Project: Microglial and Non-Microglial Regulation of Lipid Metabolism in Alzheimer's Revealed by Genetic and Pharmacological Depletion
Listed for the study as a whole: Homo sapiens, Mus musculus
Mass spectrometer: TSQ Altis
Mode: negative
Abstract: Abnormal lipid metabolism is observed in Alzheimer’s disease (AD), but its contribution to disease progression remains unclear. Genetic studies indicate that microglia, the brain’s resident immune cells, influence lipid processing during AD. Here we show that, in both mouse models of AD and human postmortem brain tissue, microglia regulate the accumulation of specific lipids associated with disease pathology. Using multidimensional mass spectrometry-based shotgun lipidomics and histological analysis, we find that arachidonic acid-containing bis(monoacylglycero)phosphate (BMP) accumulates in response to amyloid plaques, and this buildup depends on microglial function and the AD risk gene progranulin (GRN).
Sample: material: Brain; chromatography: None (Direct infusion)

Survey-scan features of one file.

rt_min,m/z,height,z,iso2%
0.03,743.2,2.2e4,-,-
0.03,947.3,1.1e4,-,-
0.05,922.6,4.5e4,-,-
0.05,955.0,9.8e3,-,-
0.07,828.9,2.7e4,-,-
0.07,621.2,1.5e4,-,-
0.07,988.8,1.1e4,-,-
0.08,608.1,3.3e4,-,-
0.08,801.5,1.8e4,-,-
0.08,673.6,1.5e4,-,-
0.08,999.0,1.5e4,-,-
0.08,623.9,1.2e4,-,-
0.09,729.1,3.1e4,-,-
0.09,909.5,2.7e4,-,-
0.09,977.5,2.1e4,-,-
0.09,622.1,2.0e4,-,-
0.09,713.9,1.8e4,-,-
0.09,619.8,1.8e4,-,-
0.09,629.5,1.4e4,-,-
0.09,929.6,1.3e4,-,-
0.09,957.3,1.2e4,-,-
0.11,668.2,1.9e4,-,-
0.11,873.3,1.5e4,-,-
0.12,696.4,2.6e4,-,-
0.12,893.4,2.2e4,-,-
0.12,664.5,1.9e4,-,-
0.12,803.4,1.5e4,-,-
0.12,699.3,1.4e4,-,-
0.13,724.6,2.6e4,-,-
0.13,656.7,1.9e4,-,-
0.13,945.2,1.8e4,-,-
0.13,925.9,1.8e4,-,-
0.13,692.7,1.5e4,-,-
0.15,613.2,2.6e4,-,-
0.15,972.9,1.8e4,-,-
0.16,725.3,4.2e4,-,-
0.16,860.3,3.5e4,-,-
0.16,623.4,2.6e4,-,-
0.16,631.9,2.5e4,-,-
0.16,721.4,2.5e4,-,-
